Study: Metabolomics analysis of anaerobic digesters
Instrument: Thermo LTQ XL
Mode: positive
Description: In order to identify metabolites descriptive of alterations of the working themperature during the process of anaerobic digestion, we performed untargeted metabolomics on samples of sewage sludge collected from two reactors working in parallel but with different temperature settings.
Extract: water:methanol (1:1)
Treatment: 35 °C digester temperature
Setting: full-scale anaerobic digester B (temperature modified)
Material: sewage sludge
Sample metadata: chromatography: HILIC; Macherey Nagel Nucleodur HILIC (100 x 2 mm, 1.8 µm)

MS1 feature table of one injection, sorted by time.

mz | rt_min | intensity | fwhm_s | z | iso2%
202.019 | 16.62 | 1.2e4 | 38 | - | -
365.157 | 16.62 | 9.2e3 | 4 | - | -
217.104 | 16.62 | 8.5e3 | 17 | - | -
158.984 | 16.63 | 1.5e4 | 43 | - | -
81.520 | 16.63 | 1.0e4 | 12 | - | -
268.097 | 16.65 | 1.9e4 | 5 | - | -
104.992 | 16.65 | 1.5e4 | 9 | - | -
391.284 | 16.68 | 1.6e4 | 36 | - | -
146.094 | 16.68 | 1.3e4 | 4 | - | -
330.336 | 16.68 | 8.9e3 | 4 | - | -
105.042 | 16.69 | 1.5e4 | 20 | - | -
682.430 | 16.69 | 1.0e4 | 13 | - | -
199.180 | 16.69 | 8.4e3 | 8 | - | -
158.996 | 16.71 | 3.7e5 | 4 | - | -
164.106 | 16.71 | 5.3e4 | 12 | - | -
524.304 | 16.72 | 1.2e4 | 34 | - | -
256.948 | 16.72 | 8.8e3 | 8 | - | -
256.952 | 16.74 | 1.6e4 | 21 | - | -
166.114 | 16.74 | 1.0e4 | 15 | - | -
691.034 | 16.74 | 1.0e4 | 7 | - | -
200.019 | 16.75 | 3.2e4 | 25 | - | -
306.263 | 16.75 | 1.1e4 | 37 | - | -
65.019 | 16.77 | 1.2e4 | 21 | - | -
158.996 | 16.78 | 3.3e5 | 31 | 1 | -
98.975 | 16.78 | 2.8e4 | 10 | - | -
287.116 | 16.80 | 7.9e4 | 13 | - | -
223.010 | 16.80 | 1.0e4 | 11 | - | -
479.276 | 16.81 | 4.6e4 | 119 | 1 | -
83.060 | 16.81 | 1.5e4 | 11 | - | -
223.005 | 16.81 | 1.3e4 | 28 | - | -
204.141 | 16.81 | 1.2e4 | 33 | - | -
286.106 | 16.81 | 1.1e4 | 14 | - | -
109.076 | 16.81 | 1.1e4 | 8 | - | -
114.892 | 16.81 | 1.0e4 | 40 | - | -
268.103 | 16.81 | 9.5e3 | 21 | - | -
411.321 | 16.82 | 9.9e3 | 4 | - | -
112.896 | 16.84 | 2.4e4 | 14 | - | -
325.072 | 16.84 | 1.5e4 | 36 | - | -
267.171 | 16.84 | 8.0e3 | 5 | - | -
261.130 | 16.85 | 8.4e3 | 15 | - | -
218.974 | 16.85 | 8.1e3 | 18 | - | -
139.990 | 16.87 | 1.1e4 | 16 | - | -
590.425 | 16.87 | 9.9e3 | 5 | - | -
356.472 | 16.87 | 9.4e3 | 6 | - | -
206.991 | 16.88 | 1.5e4 | 19 | - | -
185.021 | 16.88 | 1.2e4 | 21 | - | -
155.154 | 16.88 | 1.1e4 | 15 | - | -
277.477 | 16.90 | 1.2e4 | 30 | - | -
200.042 | 16.91 | 1.5e4 | 16 | - | -
158.981 | 16.91 | 1.4e4 | 4 | - | -
257.967 | 16.91 | 9.4e3 | 12 | - | -
81.987 | 16.93 | 5.1e4 | 27 | - | -
146.094 | 16.93 | 1.7e4 | 6 | - | -
458.349 | 16.93 | 1.6e4 | 5 | - | -
168.122 | 16.93 | 1.5e4 | 18 | - | -
158.987 | 16.93 | 1.2e4 | 6 | - | -
194.681 | 16.93 | 8.0e3 | 46 | - | -
287.116 | 16.96 | 7.6e4 | 42 | - | -
191.022 | 16.96 | 1.5e4 | 32 | - | -
326.067 | 16.97 | 1.8e4 | 28 | - | -
200.028 | 16.97 | 1.8e4 | 19 | - | -
146.980 | 16.97 | 1.8e4 | 21 | - | -
114.091 | 16.99 | 1.4e4 | 17 | - | -
682.432 | 16.99 | 1.1e4 | 6 | - | -
60.045 | 17.00 | 1.0e4 | 15 | - | -
199.001 | 17.00 | 9.6e3 | 14 | - | -
200.031 | 17.00 | 9.3e3 | 9 | - | -
568.332 | 17.00 | 8.9e3 | 4 | - | -
112.895 | 17.02 | 2.9e4 | 38 | - | -
256.947 | 17.02 | 8.7e3 | 17 | - | -
165.109 | 17.03 | 1.4e5 | 9 | - | -
117.113 | 17.03 | 2.1e4 | 4 | - | -
414.321 | 17.03 | 1.7e4 | 42 | - | -
365.156 | 17.03 | 1.1e4 | 12 | - | -
691.234 | 17.03 | 9.9e3 | 5 | - | -
242.087 | 17.03 | 8.4e3 | 17 | - | -
153.089 | 17.05 | 1.2e4 | 40 | - | -
96.921 | 17.05 | 1.2e4 | 74 | - | -
105.042 | 17.06 | 1.6e4 | 8 | - | -
183.047 | 17.06 | 1.5e4 | 34 | - | -
232.929 | 17.06 | 9.5e3 | 10 | - | -
256.952 | 17.06 | 8.1e3 | 4 | - | -
146.093 | 17.08 | 1.8e4 | 17 | - | -
164.118 | 17.08 | 1.1e4 | 6 | - | -
673.426 | 17.08 | 1.0e4 | 10 | - | -
200.013 | 17.08 | 9.9e3 | 12 | - | -
200.042 | 17.09 | 1.1e4 | 61 | - | -
163.132 | 17.09 | 8.8e3 | 42 | - | -
196.952 | 17.11 | 2.6e5 | 29 | - | -
317.989 | 17.11 | 1.4e4 | 25 | - | -
69.044 | 17.11 | 1.1e4 | 6 | - | -
302.305 | 17.11 | 9.8e3 | 15 | - | -
81.987 | 17.12 | 4.6e4 | 32 | - | -
98.975 | 17.14 | 2.2e4 | 12 | - | -
268.102 | 17.14 | 1.1e4 | 7 | - | -
109.076 | 17.14 | 9.7e3 | 11 | - | -
240.015 | 17.14 | 8.3e3 | 13 | - | -
124.095 | 17.15 | 1.6e4 | 11 | - | -
241.528 | 17.15 | 1.3e4 | 28 | - | -
474.975 | 17.15 | 1.1e4 | 12 | - | -
164.120 | 17.15 | 1.0e4 | 9 | - | -
81.520 | 17.15 | 9.6e3 | 5 | - | -
165.050 | 17.15 | 9.0e3 | 17 | - | -
158.000 | 17.15 | 8.9e3 | 29 | - | -
139.987 | 17.15 | 8.5e3 | 7 | - | -
197.955 | 17.15 | 8.4e3 | 13 | - | -
164.107 | 17.17 | 4.7e4 | 16 | - | -
277.104 | 17.17 | 1.1e4 | 11 | - | -
177.006 | 17.17 | 9.9e3 | 19 | - | -
286.121 | 17.17 | 9.4e3 | 8 | - | -
66.149 | 17.17 | 9.4e3 | 12 | - | -
164.106 | 17.18 | 4.8e4 | 11 | - | -
611.354 | 17.18 | 1.4e4 | 8 | - | -
325.072 | 17.20 | 1.7e4 | 14 | - | -
243.287 | 17.20 | 1.2e4 | 16 | - | -
503.376 | 17.20 | 1.1e4 | 21 | - | -
262.981 | 17.20 | 1.0e4 | 17 | - | -
199.180 | 17.20 | 9.7e3 | 9 | - | -
105.042 | 17.21 | 1.8e4 | 13 | - | -
166.115 | 17.21 | 1.0e4 | 20 | - | -
307.488 | 17.23 | 9.4e3 | 11 | - | -
153.089 | 17.26 | 9.0e3 | 7 | - | -
164.140 | 17.27 | 1.0e4 | 33 | - | -
568.331 | 17.27 | 9.0e3 | 9 | - | -
201.019 | 17.27 | 8.7e3 | 9 | - | -
691.032 | 17.29 | 1.6e4 | 8 | - | -
286.107 | 17.29 | 1.4e4 | 28 | - | -
98.975 | 17.30 | 1.4e4 | 12 | - | -
158.996 | 17.32 | 2.9e5 | 26 | - | -
288.117 | 17.32 | 1.2e4 | 15 | - | -
146.099 | 17.32 | 9.1e3 | 9 | - | -
77.071 | 17.33 | 2.8e4 | 7 | - | -
81.044 | 17.33 | 9.0e3 | 7 | - | -
167.963 | 17.33 | 8.8e3 | 15 | - | -
164.107 | 17.34 | 6.9e4 | 10 | - | -
256.939 | 17.34 | 1.0e4 | 29 | - | -
198.950 | 17.37 | 1.8e4 | 12 | - | -
83.060 | 17.37 | 1.3e4 | 12 | - | -
200.019 | 17.39 | 3.2e4 | 9 | - | -
286.118 | 17.39 | 3.1e4 | 5 | - | -
202.019 | 17.40 | 8.8e3 | 7 | - | -
165.109 | 17.42 | 1.8e5 | 29 | - | -
699.839 | 17.42 | 1.3e4 | 8 | - | -
153.090 | 17.42 | 1.2e4 | 34 | - | -
139.990 | 17.42 | 1.0e4 | 18 | - | -
267.171 | 17.42 | 9.5e3 | 33 | - | -
167.110 | 17.43 | 9.6e3 | 11 | - | -
59.053 | 17.43 | 8.2e3 | 12 | - | -
165.965 | 17.45 | 1.6e4 | 12 | - | -
79.990 | 17.45 | 1.3e4 | 5 | - | -
524.305 | 17.45 | 1.2e4 | 56 | - | -
98.975 | 17.46 | 1.5e4 | 7 | - | -
358.368 | 17.46 | 8.5e3 | 6 | - | -
101.071 | 17.48 | 4.4e4 | 10 | - | -
117.113 | 17.48 | 1.4e4 | 9 | - | -
682.430 | 17.48 | 1.2e4 | 7 | - | -
164.118 | 17.49 | 9.5e3 | 5 | - | -
196.952 | 17.51 | 2.4e5 | 60 | 1 | -
98.975 | 17.51 | 2.4e4 | 20 | - | -
268.097 | 17.51 | 1.9e4 | 26 | - | -
104.992 | 17.51 | 1.3e4 | 21 | - | -
306.263 | 17.51 | 1.1e4 | 8 | - | -
105.042 | 17.52 | 1.6e4 | 17 | - | -
207.158 | 17.52 | 8.8e3 | 8 | - | -
155.154 | 17.54 | 1.3e4 | 15 | - | -
77.071 | 17.55 | 2.3e4 | 6 | - | -
146.093 | 17.55 | 2.1e4 | 19 | - | -
158.984 | 17.55 | 2.1e4 | 12 | - | -
151.096 | 17.55 | 1.3e4 | 30 | - | -
256.951 | 17.55 | 1.3e4 | 11 | - | -
288.117 | 17.55 | 1.2e4 | 20 | - | -
104.106 | 17.55 | 1.2e4 | 59 | - | -
406.202 | 17.55 | 1.1e4 | 13 | - | -
114.091 | 17.57 | 2.2e4 | 12 | - | -
243.287 | 17.57 | 1.1e4 | 39 | - | -
109.075 | 17.57 | 9.4e3 | 16 | - | -
183.061 | 17.57 | 8.7e3 | 23 | - | -
200.018 | 17.58 | 2.0e4 | 19 | - | -
87.091 | 17.58 | 1.8e4 | 4 | - | -
200.028 | 17.58 | 1.7e4 | 23 | - | -
277.104 | 17.58 | 8.5e3 | 12 | - | -
199.180 | 17.58 | 8.3e3 | 24 | - | -
81.987 | 17.60 | 3.8e4 | 8 | - | -
256.939 | 17.61 | 8.5e3 | 20 | - | -
193.142 | 17.63 | 1.1e4 | 21 | - | -
130.158 | 17.66 | 9.1e4 | 112 | - | -
87.091 | 17.66 | 1.9e4 | 4 | - | -
158.986 | 17.66 | 1.9e4 | 17 | - | -
183.047 | 17.66 | 1.6e4 | 31 | - | -
391.284 | 17.66 | 1.4e4 | 29 | - | -
66.149 | 17.66 | 1.3e4 | 53 | - | -
223.005 | 17.66 | 1.3e4 | 12 | - | -
208.990 | 17.66 | 1.2e4 | 28 | - | -
358.011 | 17.66 | 1.2e4 | 20 | - | -
139.990 | 17.66 | 1.2e4 | 12 | - | -
242.087 | 17.66 | 8.7e3 | 25 | - | -
139.992 | 17.66 | 8.4e3 | 16 | - | -
80.993 | 17.67 | 1.3e4 | 36 | - | -
168.122 | 17.67 | 1.2e4 | 27 | - | -
77.071 | 17.70 | 1.9e4 | 21 | - | -
325.073 | 17.70 | 1.3e4 | 27 | - | -
146.099 | 17.72 | 1.3e4 | 12 | - | -
411.322 | 17.72 | 1.1e4 | 10 | - | -
455.347 | 17.73 | 1.5e4 | 17 | - | -
150.094 | 17.73 | 1.4e4 | 26 | - | -
204.141 | 17.73 | 1.1e4 | 7 | - | -
87.091 | 17.75 | 1.4e4 | 7 | - | -
158.996 | 17.76 | 1.9e5 | 19 | - | -
114.892 | 17.76 | 1.1e4 | 11 | - | -
326.066 | 17.78 | 1.5e4 | 66 | - | -
104.992 | 17.78 | 1.1e4 | 8 | - | -
370.295 | 17.79 | 1.6e4 | 7 | - | -
219.017 | 17.81 | 2.3e5 | 60 | - | -
182.031 | 17.81 | 1.9e4 | 30 | - | -
325.072 | 17.81 | 1.3e4 | 9 | - | -
60.057 | 17.81 | 1.1e4 | 22 | - | -
158.001 | 17.81 | 8.5e3 | 7 | - | -
459.350 | 17.81 | 8.1e3 | 8 | - | -
74.096 | 17.82 | 1.2e5 | 124 | - | -
242.284 | 17.82 | 5.6e4 | 416 | - | -
114.091 | 17.82 | 1.8e4 | 20 | - | -
104.107 | 17.82 | 1.4e4 | 14 | - | -
87.091 | 17.82 | 1.1e4 | 49 | - | -
356.472 | 17.82 | 9.6e3 | 4 | - | -
267.172 | 17.84 | 1.0e4 | 10 | - | -
218.033 | 17.85 | 1.8e5 | 67 | - | -
143.994 | 17.85 | 1.2e4 | 9 | - | -
124.086 | 17.85 | 1.0e4 | 37 | - | -
144.981 | 17.87 | 3.5e4 | 126 | - | -
165.116 | 17.87 | 1.2e4 | 6 | - | -
164.121 | 17.87 | 1.2e4 | 9 | - | -
167.964 | 17.87 | 1.0e4 | 21 | - | -
204.141 | 17.87 | 9.9e3 | 10 | - | -
708.844 | 17.87 | 9.1e3 | 9 | - | -
287.116 | 17.88 | 8.6e4 | 25 | - | -
164.097 | 17.88 | 8.1e3 | 12 | - | -
199.180 | 17.90 | 9.8e3 | 11 | - | -
590.425 | 17.91 | 1.2e4 | 61 | - | -
232.929 | 17.91 | 8.1e3 | 18 | - | -
164.106 | 17.93 | 5.0e4 | 6 | - | -
268.097 | 17.93 | 2.1e4 | 41 | - | -
200.019 | 17.93 | 2.1e4 | 6 | - | -
286.106 | 17.93 | 1.3e4 | 23 | - | -
117.113 | 17.93 | 1.2e4 | 5 | - | -
503.375 | 17.93 | 9.4e3 | 21 | - | -
325.072 | 17.94 | 1.3e4 | 9 | - | -
377.006 | 17.94 | 1.2e4 | 16 | - | -
455.347 | 17.95 | 1.4e4 | 17 | - | -
200.019 | 17.98 | 2.2e4 | 10 | - | -
164.100 | 17.98 | 1.2e4 | 15 | - | -
358.012 | 17.98 | 8.9e3 | 22 | - | -
114.893 | 17.98 | 8.8e3 | 23 | - | -
164.106 | 18.00 | 6.3e4 | 15 | - | -
112.895 | 18.00 | 2.3e4 | 48 | - | -
98.975 | 18.00 | 1.7e4 | 10 | - | -
183.047 | 18.00 | 1.5e4 | 23 | - | -
158.985 | 18.00 | 1.2e4 | 20 | - | -
256.952 | 18.01 | 1.3e4 | 4 | - | -
164.140 | 18.03 | 1.3e4 | 27 | - | -
158.012 | 18.04 | 1.2e5 | 89 | - | -
123.089 | 18.04 | 1.1e4 | 12 | - | -
207.158 | 18.04 | 9.0e3 | 7 | - | -
204.994 | 18.06 | 2.6e4 | 19 | - | -
204.141 | 18.06 | 8.2e3 | 5 | - | -
183.061 | 18.07 | 8.7e3 | 18 | - | -
60.057 | 18.09 | 1.1e4 | 27 | - | -
165.050 | 18.09 | 8.1e3 | 5 | - | -
202.018 | 18.10 | 1.0e4 | 37 | - | -
325.071 | 18.12 | 1.4e4 | 18 | - | -
146.093 | 18.13 | 1.7e4 | 20 | - | -
164.079 | 18.13 | 1.4e4 | 20 | - | -
330.336 | 18.13 | 1.0e4 | 28 | - | -
59.053 | 18.13 | 9.7e3 | 22 | - | -
80.993 | 18.15 | 1.4e4 | 6 | - | -
378.321 | 18.15 | 1.0e4 | 8 | - | -
568.331 | 18.15 | 9.7e3 | 6 | - | -
100.112 | 18.15 | 9.0e3 | 13 | - | -
131.162 | 18.15 | 8.2e3 | 9 | - | -
164.107 | 18.16 | 5.8e4 | 12 | - | -
208.990 | 18.16 | 1.2e4 | 13 | - | -
155.154 | 18.16 | 8.5e3 | 23 | - | -
200.019 | 18.18 | 2.0e4 | 8 | - | -
204.141 | 18.18 | 1.1e4 | 22 | - | -
286.107 | 18.19 | 1.6e4 | 16 | - | -
165.109 | 18.21 | 1.9e5 | 5 | 1 | -
77.071 | 18.21 | 1.5e4 | 11 | - | -
223.005 | 18.21 | 9.7e3 | 13 | - | -
64.015 | 18.22 | 4.1e5 | 4 | - | -
118.086 | 18.22 | 2.4e4 | 4 | - | -
98.975 | 18.22 | 2.2e4 | 7 | - | -
302.305 | 18.22 | 1.0e4 | 11 | - | -
306.263 | 18.24 | 1.2e4 | 15 | - | -
326.067 | 18.24 | 1.1e4 | 17 | - | -
207.158 | 18.24 | 8.6e3 | 6 | - | -
105.042 | 18.25 | 1.5e4 | 10 | - | -
286.121 | 18.25 | 1.2e4 | 20 | - | -
256.939 | 18.25 | 1.1e4 | 44 | - | -
96.921 | 18.27 | 9.1e3 | 20 | - | -
66.149 | 18.28 | 9.9e3 | 159 | - | -
153.090 | 18.28 | 9.1e3 | 20 | - | -
77.071 | 18.30 | 1.9e4 | 16 | - | -
105.042 | 18.31 | 1.4e4 | 11 | - | -
158.986 | 18.31 | 1.4e4 | 34 | - | -
64.015 | 18.33 | 4.1e5 | 14 | - | -
81.987 | 18.33 | 4.6e4 | 19 | - | -
172.152 | 18.33 | 8.2e3 | 17 | - | -
181.028 | 18.34 | 4.0e5 | 13 | - | -
199.180 | 18.34 | 1.1e4 | 38 | - | -
139.989 | 18.34 | 8.4e3 | 5 | - | -
114.893 | 18.34 | 8.2e3 | 20 | - | -
104.992 | 18.36 | 1.4e4 | 24 | - | -
503.375 | 18.36 | 1.2e4 | 23 | - | -
146.094 | 18.36 | 1.1e4 | 12 | - | -
165.109 | 18.37 | 1.9e5 | 8 | - | -
287.116 | 18.39 | 9.6e4 | 38 | - | -
206.991 | 18.40 | 1.2e4 | 43 | - | -
158.996 | 18.42 | 2.5e5 | 15 | - | -
112.896 | 18.42 | 2.0e4 | 8 | - | -
98.975 | 18.42 | 1.7e4 | 12 | - | -
69.044 | 18.42 | 9.0e3 | 17 | - | -
83.060 | 18.43 | 1.3e4 | 31 | - | -
81.987 | 18.45 | 3.9e4 | 57 | - | -
166.114 | 18.45 | 1.1e4 | 12 | - | -
204.015 | 18.46 | 2.1e4 | 39 | - | -
114.091 | 18.46 | 2.0e4 | 26 | - | -
104.106 | 18.48 | 1.3e4 | 17 | - | -
117.113 | 18.49 | 1.2e4 | 13 | - | -
480.279 | 18.49 | 1.1e4 | 47 | - | -
64.015 | 18.51 | 3.7e5 | 10 | - | -
158.996 | 18.51 | 1.5e5 | 24 | - | -
286.118 | 18.51 | 2.4e4 | 5 | - | -
411.321 | 18.51 | 8.0e3 | 11 | - | -
178.125 | 18.52 | 2.1e4 | 30 | - | -
524.304 | 18.52 | 1.4e4 | 6 | - | -
220.020 | 18.52 | 1.4e4 | 21 | - | -
165.115 | 18.52 | 1.3e4 | 52 | - | -
377.006 | 18.52 | 9.8e3 | 8 | - | -
165.050 | 18.52 | 8.3e3 | 31 | - | -
198.950 | 18.54 | 1.4e4 | 43 | - | -
204.141 | 18.54 | 1.1e4 | 13 | - | -
120.966 | 18.56 | 4.1e4 | 13 | - | -
200.027 | 18.56 | 1.2e4 | 8 | - | -
183.061 | 18.56 | 8.7e3 | 8 | - | -
77.071 | 18.58 | 1.7e4 | 21 | - | -
243.287 | 18.58 | 9.9e3 | 29 | - | -
158.982 | 18.58 | 9.3e3 | 4 | - | -
61.047 | 18.59 | 1.3e4 | 17 | - | -
267.171 | 18.59 | 9.3e3 | 42 | - | -
398.001 | 18.59 | 9.0e3 | 11 | - | -
181.028 | 18.61 | 3.9e5 | 17 | - | -
286.119 | 18.61 | 1.8e4 | 4 | - | -
302.305 | 18.61 | 1.0e4 | 26 | - | -
200.018 | 18.62 | 1.8e4 | 6 | - | -
241.528 | 18.62 | 8.5e3 | 21 | - | -
325.072 | 18.64 | 2.0e4 | 13 | - | -
568.331 | 18.64 | 9.3e3 | 6 | - | -
378.321 | 18.64 | 8.8e3 | 10 | - | -
140.001 | 18.68 | 3.8e5 | 8 | - | -
146.099 | 18.68 | 9.7e3 | 9 | - | -
124.087 | 18.70 | 9.0e3 | 13 | - | -
287.116 | 18.71 | 1.0e5 | 12 | - | -
286.119 | 18.71 | 3.2e4 | 4 | - | -
200.026 | 18.71 | 2.8e4 | 4 | - | -
286.107 | 18.71 | 1.8e4 | 25 | - | -
326.066 | 18.71 | 1.6e4 | 23 | - | -
146.094 | 18.71 | 1.4e4 | 14 | - | -
206.991 | 18.71 | 9.8e3 | 53 | - | -
261.130 | 18.71 | 8.6e3 | 13 | - | -
64.015 | 18.74 | 3.6e5 | 8 | - | -
200.019 | 18.74 | 1.7e4 | 22 | - | -
286.106 | 18.74 | 1.7e4 | 19 | - | -
202.027 | 18.74 | 1.2e4 | 30 | - | -
153.089 | 18.74 | 8.8e3 | 12 | - | -
164.106 | 18.76 | 5.3e4 | 6 | - | -
344.166 | 18.76 | 1.4e4 | 10 | - | -
98.975 | 18.77 | 1.8e4 | 32 | - | -
87.091 | 18.79 | 1.1e4 | 22 | - | -
181.028 | 18.82 | 3.0e5 | 6 | - | -
124.095 | 18.82 | 1.3e4 | 5 | - | -
167.110 | 18.82 | 9.6e3 | 25 | - | -
289.113 | 18.83 | 1.1e4 | 19 | - | -
480.280 | 18.85 | 1.1e4 | 33 | - | -
590.425 | 18.85 | 8.8e3 | 32 | - | -
546.398 | 18.86 | 2.2e4 | 10 | - | -
164.079 | 18.86 | 1.2e4 | 31 | - | -
358.367 | 18.86 | 8.4e3 | 29 | - | -
114.091 | 18.88 | 1.8e4 | 56 | - | -
288.117 | 18.88 | 1.2e4 | 96 | - | -
96.921 | 18.88 | 1.2e4 | 8 | - | -
268.102 | 18.88 | 1.1e4 | 22 | - | -
114.892 | 18.88 | 1.1e4 | 22 | - | -
64.015 | 18.89 | 3.7e5 | 5 | 1 | -
165.109 | 18.89 | 2.0e5 | 33 | - | -
88.075 | 18.89 | 7.7e4 | 146 | - | -
81.044 | 18.89 | 9.2e3 | 14 | - | -
109.075 | 18.89 | 9.1e3 | 23 | - | -
167.963 | 18.91 | 1.0e4 | 18 | - | -
503.376 | 18.91 | 9.2e3 | 22 | - | -
406.202 | 18.91 | 8.8e3 | 18 | - | -
158.996 | 18.92 | 1.2e5 | 29 | - | -
